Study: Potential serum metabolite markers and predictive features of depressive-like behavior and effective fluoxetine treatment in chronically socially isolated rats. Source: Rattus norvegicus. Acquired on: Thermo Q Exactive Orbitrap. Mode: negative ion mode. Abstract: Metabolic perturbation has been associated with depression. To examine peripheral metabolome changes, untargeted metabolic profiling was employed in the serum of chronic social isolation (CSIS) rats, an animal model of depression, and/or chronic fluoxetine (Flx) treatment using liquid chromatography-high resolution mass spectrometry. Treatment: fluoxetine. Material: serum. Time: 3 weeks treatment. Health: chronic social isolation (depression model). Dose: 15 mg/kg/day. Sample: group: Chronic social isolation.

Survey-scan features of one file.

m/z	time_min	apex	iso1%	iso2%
202.0422	21.84	9.0e3	-	-
126.9372	21.89	4.3e5	-	-
128.9345	21.89	3.0e5	-	-
89.0471	21.89	6.6e4	-	-
89.0189	21.89	2.7e4	-	-
89.0140	21.89	2.7e4	-	-
243.9680	21.89	1.5e4	-	-
80.9173	21.89	1.2e4	-	-
129.0571	21.95	4.4e5	-	-
75.0090	21.95	3.5e5	-	-
120.9025	21.95	8.1e4	-	-
187.0427	21.95	3.6e4	-	-
138.8614	21.95	2.2e4	-	-
77.0158	21.95	1.3e4	-	-
185.0130	21.95	9.9e3	-	-
166.0518	21.95	8.0e3	-	-
240.9468	21.95	7.9e3	-	-
160.8430	22.00	4.9e5	-	-
132.8691	22.00	4.9e5	-	-
61.9883	22.00	4.9e5	-	-
134.8662	22.00	3.2e5	-	-
118.9054	22.00	2.3e5	-	-
101.0254	22.00	2.0e5	-	-
155.8753	22.00	2.0e5	-	-
73.9708	22.00	1.0e5	-	-
221.0127	22.00	1.7e4	-	-
126.9063	22.00	1.3e4	-	-
122.8996	22.12	1.2e4	-	-
122.0342	22.12	1.1e4	-	-
141.0570	22.17	1.0e4	-	-
136.0527	22.17	8.2e3	-	-
103.9532	22.23	8.8e3	-	-
265.1477	22.28	9.2e3	-	-
61.9883	22.34	4.9e5	-	-
192.9295	22.34	1.5e5	-	-
146.9245	22.34	9.2e4	-	-
194.9249	22.34	6.2e4	-	-
90.9340	22.34	4.1e4	-	-
129.0207	22.34	2.9e4	-	-
190.9504	22.34	1.6e4	-	-
102.9345	22.34	9.7e3	-	-
245.8745	22.34	8.0e3	-	-
129.0570	22.39	4.0e5	-	-
89.0345	22.39	6.7e4	-	-
198.0237	22.39	6.1e4	11	-
89.0032	22.39	6.1e4	-	-
89.0155	22.39	5.5e4	-	-
148.9199	22.39	2.5e4	-	-
77.0156	22.39	1.3e4	-	-
260.9159	22.39	9.1e3	-	-
196.9222	22.39	7.9e3	-	-
103.0411	22.45	5.0e5	-	-
75.0090	22.45	3.7e5	-	-
178.9785	22.45	1.5e4	-	-
118.0173	22.45	8.5e3	-	-
192.9457	22.45	8.0e3	-	-
132.8691	22.50	4.4e5	-	-
118.9054	22.50	2.3e5	-	-
122.8956	22.50	1.0e4	-	-
129.0400	22.50	8.6e3	-	-
114.9354	22.50	7.9e3	-	-
101.0254	22.56	1.9e5	-	-
89.0020	22.56	5.6e4	-	-
145.0518	22.56	4.3e4	-	-
292.9866	22.61	1.6e4	-	-
89.0071	22.61	1.3e4	-	-
94.0054	22.61	9.0e3	-	-
87.0207	22.61	8.8e3	-	-
89.0225	22.67	3.3e5	-	-
91.0293	22.67	2.3e5	-	-
89.0475	22.67	6.8e4	-	-
115.0050	22.67	8.7e3	-	-
129.0206	22.72	2.5e4	-	-
77.0158	22.72	1.4e4	-	-
121.0421	22.83	1.1e4	-	-
193.9272	22.83	8.9e3	-	-
89.0352	22.89	3.7e4	-	-
324.9238	22.89	2.0e4	-	-
121.0308	22.94	1.1e5	-	-
326.9034	22.94	1.7e4	-	-
302.9418	22.94	1.6e4	-	-
470.8540	22.94	1.1e4	-	-
130.9848	22.94	1.0e4	-	-
278.9808	22.94	9.5e3	-	-
102.9499	23.00	1.6e5	5	-
188.9499	23.00	1.4e5	-	-
214.8976	23.00	8.5e4	-	-
89.0480	23.00	5.6e4	-	-
216.8944	23.00	5.3e4	-	-
241.9163	23.00	3.7e4	-	-
180.9005	23.00	3.6e4	-	-
204.9446	23.00	3.5e4	-	-
256.9367	23.00	1.9e4	-	-
240.9112	23.00	1.5e4	-	-
207.9191	23.00	1.5e4	-	-
193.8777	23.00	1.4e4	-	-
190.9374	23.00	1.4e4	-	-
147.9402	23.00	1.3e4	-	-
243.9130	23.00	1.1e4	-	-
268.9517	23.00	1.0e4	-	-
153.9010	23.00	1.0e4	-	-
68.9958	23.00	1.0e4	-	-
402.8667	23.00	1.0e4	-	-
201.9273	23.00	9.4e3	-	-
186.9546	23.00	8.9e3	-	-
106.9448	23.00	8.6e3	-	-
124.8868	23.00	8.4e3	-	-
123.9032	23.00	8.4e3	-	-
251.9448	23.00	8.1e3	-	-
254.8058	23.00	7.9e3	-	-
178.9212	23.05	2.4e5	3	36
144.9605	23.05	9.0e4	-	-
197.8904	23.05	4.8e4	-	-
336.8586	23.05	4.5e4	-	-
123.9476	23.05	3.6e4	-	-
232.9756	23.05	3.0e4	-	-
334.8793	23.05	2.5e4	-	-
136.9110	23.05	2.3e4	-	-
129.9608	23.05	1.6e4	-	-
386.8409	23.05	1.6e4	-	-
122.8955	23.05	1.5e4	-	-
340.8353	23.05	1.3e4	-	-
218.8915	23.05	1.1e4	-	-
98.9078	23.05	1.1e4	-	-
216.8774	23.05	1.1e4	-	-
332.9000	23.05	1.0e4	-	-
87.9262	23.05	8.7e3	-	-
125.0369	23.05	8.1e3	-	-
126.8822	23.10	1.2e5	-	-
188.9339	23.10	8.5e4	-	-
172.8686	23.10	5.8e4	-	-
159.8796	23.10	5.2e4	-	-
144.9444	23.10	4.0e4	-	-
258.9156	23.10	3.6e4	-	-
141.8691	23.10	3.3e4	-	-
214.8805	23.10	2.3e4	-	-
176.9259	23.10	1.6e4	-	-
141.9136	23.10	1.4e4	-	-
112.9910	23.10	1.4e4	-	-
130.8763	23.10	1.2e4	-	-
103.9212	23.10	1.1e4	-	-
121.9145	23.10	1.1e4	-	-
205.9398	23.10	1.0e4	-	-
181.9314	23.10	8.9e3	-	-
127.8714	23.10	8.2e3	-	-
128.8793	23.16	7.2e4	-	-
161.8767	23.16	3.3e4	-	-
143.8662	23.16	2.0e4	-	-
160.9553	23.16	1.9e4	-	-
100.9545	23.16	1.3e4	-	-
125.8744	23.16	1.2e4	-	-
174.8657	23.16	1.1e4	-	-
224.9262	23.16	8.9e3	-	-
142.9651	23.16	8.8e3	-	-
187.8617	23.21	1.8e5	4	60
117.0571	23.21	1.0e5	8	-
183.8490	23.21	5.1e4	-	-
185.8460	23.21	3.3e4	-	-
191.9294	23.21	2.8e4	-	-
234.9548	23.21	2.7e4	-	-
192.9334	23.21	1.3e4	-	-
182.8974	23.21	1.3e4	-	-
199.8874	23.21	1.3e4	-	-
346.9680	23.21	9.5e3	-	-
238.9320	23.21	8.4e3	-	-
160.8430	23.27	5.7e5	3	100
75.0090	23.27	3.5e5	-	-
118.9054	23.27	2.2e5	-	-
237.9036	23.27	1.1e4	-	-
169.0879	23.27	1.0e4	-	-
158.8477	23.32	3.8e4	-	-
160.9771	23.32	8.9e3	-	-
129.0570	23.38	3.8e5	-	-
89.0156	23.38	3.8e4	-	-
160.8430	23.43	5.7e5	-	-
89.0222	23.43	2.8e5	-	-
116.9084	23.43	2.4e5	-	-
164.8370	23.43	1.7e5	-	-
173.1191	23.43	8.6e3	-	-
120.9025	23.49	7.7e4	-	-
92.9755	23.49	6.6e4	-	-
138.8614	23.49	2.5e4	-	-
166.8341	23.49	2.2e4	-	-
115.0050	23.54	8.6e3	-	-
89.0029	23.60	6.2e4	-	-
89.0108	23.60	1.0e4	-	-
394.8902	23.60	8.4e3	-	-
129.0206	23.65	2.4e4	-	-
75.0090	23.71	3.4e5	-	-
89.0339	23.71	5.4e4	-	-
159.8705	23.71	3.0e4	-	-
368.9499	23.71	1.4e4	-	-
129.0570	23.76	3.9e5	-	-
188.0572	23.76	1.7e4	-	-
78.9191	23.76	1.0e4	-	-
73.9707	23.82	9.2e4	-	-
337.0128	23.82	1.0e4	-	-
157.0879	23.87	1.2e4	-	-
116.9085	23.93	2.2e5	-	-
89.0157	23.93	3.9e4	-	-
171.9479	23.93	1.0e4	-	-
61.9883	23.98	4.5e5	-	-
115.0414	23.98	9.6e4	-	-
72.9932	23.98	2.8e4	-	-
166.0518	23.98	8.3e3	-	-
89.0279	24.04	2.3e5	-	-
146.9398	24.10	3.5e5	-	-
91.0293	24.10	2.3e5	-	-
206.9732	24.10	1.8e4	-	-
89.0117	24.10	9.6e3	-	-
112.9829	24.15	1.3e4	-	-
222.8731	24.15	1.3e4	-	-
152.9546	24.15	1.1e4	-	-
94.0395	24.15	1.0e4	-	-
178.8659	24.21	6.3e4	-	-
110.9443	24.21	2.8e4	-	-
182.8599	24.21	2.8e4	-	-
112.9413	24.21	1.6e4	-	-
73.0296	24.21	1.6e4	-	-
196.9440	24.21	1.4e4	-	-
175.8290	24.21	1.2e4	-	-
276.9462	24.21	1.0e4	-	-
232.9204	24.21	1.0e4	-	-
234.9172	24.21	9.6e3	-	-
296.7607	24.21	8.3e3	-	-
186.9153	24.26	1.2e5	-	-
224.8887	24.26	1.2e5	8	52
188.9123	24.26	1.0e5	10	48
198.9233	24.26	9.8e4	-	-
222.8917	24.26	9.4e4	-	-
197.8528	24.26	8.2e4	-	-
180.8629	24.26	7.7e4	-	-
195.8558	24.26	7.6e4	-	-
136.8733	24.26	7.4e4	-	-
154.9340	24.26	6.7e4	-	-
134.8765	24.26	6.2e4	-	-
200.9202	24.26	5.0e4	20	76
156.9306	24.26	4.3e4	21	56
199.8503	24.26	4.0e4	16	46
195.8377	24.26	3.0e4	-	-
94.9728	24.26	2.7e4	-	-
228.8841	24.26	2.5e4	-	-
138.8702	24.26	1.9e4	-	-
201.8721	24.26	1.5e4	-	-
245.8975	24.26	1.4e4	-	-
197.8359	24.26	1.3e4	-	-
203.8687	24.26	1.2e4	-	-
262.7995	24.26	1.2e4	-	-
247.8945	24.26	1.2e4	-	-
190.8916	24.26	1.2e4	-	-
220.8760	24.26	1.1e4	-	-
278.9431	24.26	1.1e4	-	-
114.9400	24.26	1.1e4	-	-
260.8024	24.26	8.3e3	-	-
168.8372	24.32	6.0e5	-	-
126.9372	24.32	4.4e5	-	-
129.0571	24.32	3.7e5	-	-
75.0090	24.32	3.5e5	-	-
89.0223	24.32	3.1e5	-	-
128.9343	24.32	2.8e5	-	-
174.8297	24.32	1.8e5	-	-
193.8401	24.32	7.0e4	-	-
176.8270	24.32	5.4e4	-	-
191.8434	24.32	5.3e4	-	-
72.9932	24.32	3.0e4	-	-
143.0724	24.32	2.0e4	-	-
140.8693	24.32	1.8e4	-	-
138.8723	24.32	1.5e4	-	-
184.8585	24.32	1.3e4	-	-
192.9079	24.32	1.3e4	-	-
77.0156	24.32	1.2e4	-	-
188.8947	24.32	8.7e3	-	-
185.0827	24.32	8.1e3	-	-
116.9085	24.37	2.2e5	-	-
118.9054	24.37	2.2e5	-	-
123.0294	24.37	1.0e4	-	-
101.0254	24.43	1.5e5	-	-
129.0207	24.43	2.2e4	-	-
145.0518	24.48	4.5e4	-	-
89.0159	24.48	4.5e4	-	-
112.9911	24.59	1.1e4	-	-
61.9883	24.65	4.8e5	-	-
132.8691	24.65	3.8e5	-	-
89.0480	24.65	5.9e4	-	-
90.0196	24.65	4.1e4	-	-
89.0344	24.65	3.8e4	-	-
123.0213	24.65	7.9e3	-	-
360.9741	24.70	9.5e3	-	-
112.0055	24.70	8.2e3	-	-
160.8431	24.81	6.0e5	-	-
162.8402	24.81	5.8e5	-	-
128.9344	24.81	2.9e5	-	-
118.9054	24.81	2.0e5	-	-
128.0366	24.81	1.0e5	-	-
221.0126	24.81	1.3e4	-	-
89.0095	24.87	1.4e4	-	-
61.9882	24.92	5.0e5	-	-
89.0028	24.92	6.3e4	-	-
128.9343	24.98	2.5e5	-	-
89.0161	24.98	3.9e4	-	-
145.9428	24.98	2.3e4	-	-
89.0468	25.03	4.6e4	-	-
87.0207	25.03	8.4e3	-	-
86.0002	25.09	1.5e5	-	-
189.9323	25.09	5.9e4	-	-
116.9085	25.14	1.8e5	-	-
89.0341	25.14	4.0e4	-	-
61.9882	25.20	5.3e5	-	-
129.0570	25.20	3.4e5	-	-
269.0253	25.20	1.3e4	-	-
238.9320	25.25	8.0e3	-	-
89.0471	25.31	5.9e4	-	-
89.0162	25.47	3.1e4	-	-
123.9032	25.47	7.9e3	-	-
202.0421	25.53	9.4e3	-	-
89.0341	25.58	4.1e4	-	-
300.9627	25.58	1.5e4	-	-
89.0417	25.58	1.0e4	-	-
145.0518	25.64	4.3e4	-	-
186.0463	25.64	1.0e4	-	-
180.9246	25.64	8.8e3	-	-
163.0411	25.64	8.5e3	-	-
153.9010	25.64	7.9e3	-	-
61.9882	25.69	5.3e5	-	-
235.9265	25.69	7.6e4	-	-
89.0475	25.69	5.3e4	-	-
112.9911	25.69	8.7e3	-	-
91.0293	25.80	1.8e5	-	-
89.0227	25.86	2.4e5	-	-
128.9343	25.86	2.1e5	-	-
89.0480	25.86	3.9e4	-	-
118.9054	25.91	1.7e5	-	-
116.9085	25.91	1.6e5	-	-
61.9883	25.97	5.8e5	-	-
129.0571	25.97	3.0e5	-	-
120.9025	25.97	5.3e4	-	-
149.9980	25.97	8.6e3	-	-
132.8691	26.02	3.8e5	-	-
141.8691	26.02	1.4e5	-	-
89.0034	26.02	4.3e4	-	-
89.0345	26.02	4.3e4	-	-
89.0145	26.02	3.1e4	-	-
89.0474	26.08	6.1e4	-	-
89.0045	26.08	2.8e4	-	-
89.0023	26.24	5.0e4	-	-
126.9372	26.30	3.2e5	-	-
66.0097	26.30	6.1e4	-	-
145.0518	26.30	3.8e4	-	-
132.8691	26.35	3.0e5	-	-
129.0570	26.35	2.9e5	-	-
86.0002	26.35	2.0e5	-	-
183.8490	26.35	8.3e4	-	-
185.8461	26.35	5.8e4	-	-
210.8678	26.35	2.5e4	-	-
162.8469	26.35	1.2e4	-	-
102.0289	26.35	8.9e3	-	-
235.9538	26.35	8.8e3	-	-
77.0155	26.35	8.6e3	-	-
89.0079	26.41	1.5e4	-	-
141.8691	26.46	2.2e5	-	-
112.9903	26.46	1.1e4	-	-
208.9351	26.46	8.9e3	-	-
83.0255	26.57	7.7e4	-	-
162.8471	26.57	1.6e4	-	-
160.8502	26.57	1.3e4	-	-
212.8647	26.57	9.9e3	-	-
61.9882	26.63	5.2e5	-	-
91.0293	26.63	1.7e5	-	-
89.0476	26.63	4.6e4	-	-
89.0157	26.68	3.3e4	-	-
141.8691	26.74	2.5e5	-	-
89.0028	26.74	5.0e4	-	-
187.8431	26.74	1.1e4	-	-
61.9883	26.79	5.5e5	-	-
128.0366	26.79	8.2e4	-	-
113.9902	26.79	2.6e4	-	-
126.9372	26.90	3.3e5	-	-
129.0570	26.90	2.7e5	-	-
86.0002	26.90	2.2e5	-	-
128.9343	26.90	2.2e5	-	-
75.0090	26.96	2.7e5	-	-
132.8691	26.96	2.3e5	-	-
159.8796	26.96	2.3e5	4	68
158.8477	26.96	1.3e5	-	-
166.8340	26.96	6.4e4	-	-
163.8738	26.96	2.2e4	-	-
186.8984	26.96	1.9e4	-	-
206.7896	26.96	8.2e3	-	-
146.9842	27.01	5.6e4	-	-
145.0518	27.01	3.8e4	-	-
157.8843	27.01	1.8e4	-	-
66.0097	27.07	7.0e4	-	-
137.0256	27.12	4.6e4	-	-
89.0033	27.12	4.0e4	-	-
148.9811	27.12	1.9e4	-	-
171.9479	27.12	1.4e4	-	-
161.8435	27.18	5.3e4	-	-
116.9085	27.24	1.4e5	-	-
89.0344	27.24	3.2e4	-	-
75.0090	27.29	2.4e5	-	-
